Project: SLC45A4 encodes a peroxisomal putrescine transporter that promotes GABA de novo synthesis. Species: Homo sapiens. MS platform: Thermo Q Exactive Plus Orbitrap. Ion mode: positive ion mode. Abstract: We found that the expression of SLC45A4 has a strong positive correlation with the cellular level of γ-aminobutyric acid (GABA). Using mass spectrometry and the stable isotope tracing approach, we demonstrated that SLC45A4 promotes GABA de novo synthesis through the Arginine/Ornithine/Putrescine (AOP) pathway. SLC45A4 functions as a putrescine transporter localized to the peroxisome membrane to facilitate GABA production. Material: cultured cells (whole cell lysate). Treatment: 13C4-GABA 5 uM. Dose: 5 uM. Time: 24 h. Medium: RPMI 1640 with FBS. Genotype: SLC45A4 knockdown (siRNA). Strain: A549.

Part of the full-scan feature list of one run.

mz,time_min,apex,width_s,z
798.597,2.09,1.1e5,4,-
778.572,2.09,1.0e5,5,-
298.346,2.09,8.9e4,4,-
839.633,2.09,8.0e4,5,-
764.522,2.09,8.0e4,5,-
774.540,2.09,7.6e4,4,-
776.554,2.09,7.6e4,4,-
752.519,2.09,6.9e4,4,-
279.101,2.09,6.5e4,268,-
270.315,2.09,6.5e4,3,-
691.509,2.09,5.8e4,3,-
312.362,2.10,2.2e5,4,-
692.521,2.10,2.0e5,4,-
748.527,2.10,2.0e5,5,1
335.105,2.10,1.9e5,4,-
508.303,2.10,1.5e5,4,-
242.284,2.10,1.2e5,4,-
707.136,2.10,1.1e5,2,-
144.174,2.10,1.0e5,4,-
729.524,2.10,1.0e5,5,-
778.536,2.10,9.1e4,4,-
360.362,2.10,8.1e4,3,-
858.597,2.10,7.4e4,3,-
368.264,2.10,6.6e4,20,-
738.505,2.10,6.2e4,4,-
833.650,2.10,6.1e4,4,-
301.212,2.10,6.0e4,24,-
609.379,2.10,5.2e4,2,-
716.557,2.10,2.7e5,4,1
524.334,2.10,2.5e5,4,-
755.539,2.10,2.4e5,5,-
692.557,2.10,2.2e5,5,1
794.566,2.10,2.2e5,4,1
742.572,2.10,2.1e5,4,-
156.138,2.10,2.0e5,7,-
524.370,2.10,2.0e5,4,1
230.247,2.10,1.9e5,5,-
796.581,2.10,1.9e5,4,-
902.573,2.10,1.9e5,4,1
795.606,2.10,1.9e5,5,1
